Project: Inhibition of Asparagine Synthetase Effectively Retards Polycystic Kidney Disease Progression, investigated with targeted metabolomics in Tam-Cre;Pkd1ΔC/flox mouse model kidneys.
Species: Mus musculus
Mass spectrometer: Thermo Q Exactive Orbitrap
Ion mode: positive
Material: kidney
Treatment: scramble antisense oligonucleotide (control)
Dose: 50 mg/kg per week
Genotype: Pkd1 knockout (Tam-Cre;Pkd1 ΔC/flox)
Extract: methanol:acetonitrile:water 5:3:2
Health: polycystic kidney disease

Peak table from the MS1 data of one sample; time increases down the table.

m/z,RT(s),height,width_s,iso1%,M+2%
673.440,143,4.0e5,3,-,-
642.772,143,3.5e5,3,-,-
144.104,143,2.7e5,1,-,-
658.765,143,2.3e5,3,123,-
336.311,143,2.3e5,2,-,-
108.068,143,1.7e5,6,-,-
373.235,143,1.3e5,2,-,-
414.358,143,1.2e5,7,-,-
411.234,143,1.2e5,3,-,-
672.791,143,9.6e4,4,-,-
90.008,143,8.6e4,5,-,-
407.755,143,8.5e4,2,-,-
478.322,143,1.3e6,4,39,-
123.079,143,9.0e5,2,-,-
602.427,143,5.8e5,2,27,-
606.422,143,1.8e5,1,-,-
79.029,143,1.5e5,10,-,-
158.154,143,1.1e5,3,-,-
631.400,143,8.5e4,3,-,-
778.574,143,8.5e4,5,-,-
785.653,143,8.0e4,2,-,-
558.400,143,7.6e5,1,27,-
161.082,143,3.4e5,5,-,-
644.089,143,2.4e5,4,84,-
112.528,143,9.9e4,3,-,-
514.374,143,1.6e6,1,40,-
122.071,143,6.1e5,2,-,-
95.061,143,5.7e5,2,-,-
125.071,143,2.6e5,2,-,-
85.040,143,2.5e5,1,-,-
96.056,143,2.3e5,2,-,-
177.113,143,2.2e5,3,-,-
221.154,143,2.0e5,1,-,-
138.066,143,2.0e5,1,-,-
122.090,143,1.9e5,1,-,-
160.074,143,1.9e5,4,-,-
474.342,143,1.8e5,1,-,-
175.098,143,1.6e5,7,-,-
135.079,143,1.6e5,6,-,-
518.368,143,1.4e5,1,-,-
120.056,143,1.4e5,4,-,-
200.093,143,1.3e5,8,-,-
263.129,143,1.2e5,1,-,-
109.522,143,1.2e5,2,-,-
149.095,143,1.1e5,2,-,-
645.741,143,1.0e5,2,-,-
97.076,144,1.1e6,2,-,-
114.074,144,2.9e5,4,-,-
107.061,144,2.1e5,2,-,-
315.180,144,2.1e5,1,-,-
160.112,144,2.0e5,4,-,-
148.087,144,1.9e5,2,-,-
674.109,144,1.9e5,2,-,-
82.053,144,1.8e5,4,-,-
72.044,144,1.7e5,6,-,-
152.082,144,1.7e5,2,-,-
119.086,144,1.6e5,7,-,-
511.374,144,1.4e5,1,-,-
659.768,144,9.5e4,2,-,-
271.154,144,4.2e5,1,-,-
627.762,144,2.8e5,3,170,-
749.531,144,2.3e5,6,-,-
462.322,144,2.2e5,1,-,-
458.347,144,2.0e5,1,-,-
467.348,144,1.4e5,1,-,-
100.510,144,7.2e4,4,-,-
384.311,144,1.7e6,1,26,-
382.295,144,1.3e6,1,21,-
227.128,144,1.2e6,1,15,-
377.209,144,7.5e5,1,-,-
613.086,144,5.0e5,2,72,-
642.438,144,3.9e5,4,-,-
614.738,144,3.8e5,2,118,-
339.253,144,3.5e5,1,-,-
629.414,144,3.4e5,3,89,-
866.587,144,2.1e5,2,73,-
643.106,144,2.1e5,2,-,-
844.573,144,1.6e5,2,-,-
910.613,144,1.6e5,3,62,-
240.166,144,1.5e5,4,-,-
590.400,144,1.4e5,1,-,-
114.103,144,1.1e5,4,-,-
744.590,144,1.0e5,2,-,-
888.600,144,9.8e4,2,-,-
86.060,144,9.8e4,6,-,-
631.066,144,9.3e4,2,-,-
777.563,144,9.1e4,4,-,-
327.381,144,6.4e5,5,-,-
598.411,144,4.7e5,2,88,-
583.736,144,3.9e5,2,100,-
288.199,144,3.6e5,2,-,-
600.063,144,3.6e5,2,88,-
661.411,144,2.5e5,1,87,-
546.876,144,1.5e5,1,-,-
822.561,144,1.3e5,3,96,-
608.414,144,1.2e5,1,95,-
507.867,144,1.1e5,3,-,-
813.620,144,8.8e4,4,-,-
292.256,144,8.5e4,1,-,-
111.020,145,1.2e6,21,-,-
